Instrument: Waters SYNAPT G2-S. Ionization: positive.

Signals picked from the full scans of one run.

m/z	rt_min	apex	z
401.238	11.35	8.8e2	-
487.305	11.35	6.2e2	-
447.344	11.35	5.1e2	-
215.126	11.35	4.6e2	-
856.695	11.35	4.3e2	-
271.060	11.37	1.1e3	-
280.097	11.37	4.8e2	-
815.583	11.37	4.2e2	-
848.767	11.39	8.3e2	1
499.318	11.39	5.4e2	-
783.724	11.39	4.7e2	-
745.533	11.39	4.5e2	-
556.441	11.39	4.2e2	-
900.782	11.41	5.3e2	-
788.632	11.41	4.2e2	-
620.509	11.42	1.4e3	-
831.681	11.42	1.2e3	-
483.345	11.42	7.5e2	-
814.594	11.42	5.8e2	-
828.714	11.42	5.3e2	-
825.692	11.42	5.0e2	-
809.736	11.42	4.7e2	-
833.242	11.42	4.6e2	-
761.602	11.42	4.4e2	-
841.723	11.42	4.2e2	-
666.639	11.44	8.1e2	1
803.661	11.44	6.4e2	-
789.642	11.44	5.9e2	-
842.711	11.44	5.1e2	-
703.544	11.44	4.6e2	-
431.350	11.44	4.3e2	-
828.655	11.44	4.2e2	-
773.662	11.44	4.2e2	1
816.658	11.46	6.5e2	-
405.334	11.46	5.7e2	-
817.677	11.46	4.7e2	-
920.711	11.46	4.4e2	-
445.265	11.47	7.9e2	-
813.695	11.47	4.5e2	-
531.407	11.49	1.2e3	-
